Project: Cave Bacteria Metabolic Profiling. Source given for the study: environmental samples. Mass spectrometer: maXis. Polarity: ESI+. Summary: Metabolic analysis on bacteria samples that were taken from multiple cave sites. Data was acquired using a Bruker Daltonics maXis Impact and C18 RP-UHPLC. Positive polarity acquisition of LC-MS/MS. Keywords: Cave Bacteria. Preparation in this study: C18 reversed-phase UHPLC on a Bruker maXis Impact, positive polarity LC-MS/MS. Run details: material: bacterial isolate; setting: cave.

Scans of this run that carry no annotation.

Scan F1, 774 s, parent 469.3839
mz,intensity
152.1056,7
185.0094,13
189.0017,8
190.0196,8
210.0467,7
236.1232,7
252.2100,8
255.0559,14
287.1739,7
288.1125,7
297.1434,9
300.0251,8
302.2223,9
303.0490,10
305.1285,8
315.1810,8
329.1743,8
337.1378,10
338.0655,9
339.1816,12
340.0236,8
379.1494,7
399.1020,8
426.2414,8
466.2305,8
466.5369,8
467.2625,9
469.3853,100

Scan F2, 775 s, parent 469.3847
mz,intensity
140.0647,6
145.0173,7
155.0121,7
156.9761,6
160.0142,7
164.0802,6
169.0337,6
171.0294,7
181.0048,7
185.0087,12
194.0273,6
199.0319,7
213.0912,7
225.0316,7
229.0510,12
252.0491,6
257.1107,10
284.8188,6
285.2417,6
301.0796,8
320.2520,7
337.1597,6
337.2218,6
341.1734,6
401.1298,6
466.5404,8
467.2783,6
469.3861,100

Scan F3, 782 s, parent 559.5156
mz,intensity
219.0721,6
233.0766,13
251.0244,8
259.0042,9
263.1537,6
271.0901,7
285.1006,7
289.1559,9
293.2088,8
294.9920,7
327.1828,7
327.2256,13
328.2248,6
336.8823,6
338.2115,6
349.2336,8
360.1913,6
373.2314,8
377.1354,9
391.1286,8
423.1444,7
439.8287,7
493.8252,8
512.3986,6
517.1837,8
553.4694,6
557.4365,60
559.5143,100

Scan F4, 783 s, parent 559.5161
mz,intensity
119.0845,8
233.0733,15
241.0263,6
242.1667,7
252.0112,8
253.0441,7
255.0560,7
277.9735,8
299.1135,6
317.1259,9
321.1385,6
321.2346,7
323.1899,7
325.2100,7
327.2225,18
345.2077,6
347.2864,8
371.0153,7
377.1472,6
397.2300,9
446.2722,10
473.2484,6
495.2444,6
509.0209,7
517.0574,6
550.2151,7
557.4354,67
559.5146,100

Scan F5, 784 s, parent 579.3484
mz,intensity
142.0643,10
155.0297,11
158.9673,11
184.0676,10
192.0224,9
194.0550,11
219.0693,11
229.1142,12
240.2308,10
247.1315,16
248.0980,12
255.1480,10
269.1041,10
289.1831,13
293.0695,11
301.1459,9
327.2330,16
363.2496,9
373.3084,10
374.2307,11
395.2437,11
453.2446,10
473.1533,10
493.2367,11
539.2989,15
577.3754,10
577.4111,13
579.3495,100

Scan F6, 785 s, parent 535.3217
mz,intensity
96.0215,11
107.9689,11
140.0436,11
140.0672,11
170.0602,13
225.1630,12
228.2607,11
255.0593,13
258.1000,11
267.1222,14
283.2781,19
286.0247,12
294.9377,10
299.3097,23
300.3078,12
301.1397,10
319.1754,14
327.2156,13
327.2911,11
333.1898,10
348.1503,11
349.2861,11
451.2117,12
471.7883,11
490.2765,10
491.3245,11
496.4044,11
535.3250,100

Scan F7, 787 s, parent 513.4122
mz,intensity
102.0883,9
133.0841,9
191.0542,11
203.0737,10
256.2641,22
270.1455,9
274.2786,10
283.2650,34
284.2647,14
284.2994,9
301.1972,11
315.1823,13
327.2049,9
328.2088,9
343.2186,19
359.2076,9
367.2577,9
377.9625,10
378.2910,9
401.1859,11
440.1129,9
442.3718,15
449.2800,9
453.7656,10
497.1045,9
511.4189,9
511.4594,9
513.4109,100

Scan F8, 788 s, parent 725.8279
mz,intensity
117.9635,12
186.1186,11
316.1888,11
327.1221,11
351.7230,12
371.2419,18
373.2285,17
380.2378,13
408.2692,15
409.2501,12
437.2860,12
438.2921,13
438.8003,14
441.1685,13
447.2921,10
496.3266,12
496.8203,12
505.3329,12
526.3605,19
554.8646,17
563.3748,12
669.4620,10
674.0623,10
678.3628,16
685.4350,65
686.4319,35
707.2416,11
725.8269,100

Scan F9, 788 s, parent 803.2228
mz,intensity
157.1082,19
158.1089,19
215.1478,20
229.1204,18
267.1807,21
273.1943,20
291.1913,18
313.6913,22
322.2154,19
331.2334,18
342.2304,19
343.2260,25
345.2375,18
351.2318,18
371.2399,21
371.7434,18
400.2548,19
409.2646,43
438.7795,18
447.3036,23
496.3290,18
525.3553,28
554.3778,20
554.8740,31
679.4504,23
756.5246,19
800.4829,21
803.2172,100

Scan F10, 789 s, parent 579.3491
mz,intensity
101.0646,12
117.9636,11
119.9625,9
155.0125,11
155.0323,10
156.8144,9
203.0284,9
239.0955,13
247.0879,11
250.1720,11
255.0528,13
256.0667,10
273.1859,12
298.9521,9
299.2100,10
301.1391,16
325.2159,9
327.2305,16
345.2080,9
351.2418,10
390.1116,10
410.1376,9
425.1591,10
445.2659,12
489.1372,10
576.6644,9
577.4456,10
579.3501,100

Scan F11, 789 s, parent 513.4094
mz,intensity
94.8874,8
120.0910,7
157.0983,6
166.0724,7
168.0559,7
176.0625,6
228.2408,12
233.0789,6
237.0346,6
251.1256,8
255.0538,6
255.2277,9
256.2622,17
257.2596,11
283.2590,17
284.2675,7
285.2618,7
322.2084,6
325.2160,6
327.2265,14
328.2251,7
345.2561,9
346.2023,7
420.1085,6
467.3563,6
511.2591,8
511.5045,7
513.4131,100

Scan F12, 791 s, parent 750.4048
mz,intensity
195.0052,6
197.0097,4
247.2024,4
327.1867,3
343.2198,5
373.2307,5
445.2316,3
447.0289,4
493.3488,3
588.5386,3
653.3284,6
689.3094,3
689.4556,3
694.3446,10
695.3494,4
706.7868,4
709.0980,4
709.3126,4
709.3797,100
709.8498,4
709.9716,3
710.3835,49
710.4670,5
711.3797,58
711.5147,5
712.3782,24
725.8532,7
750.4003,7
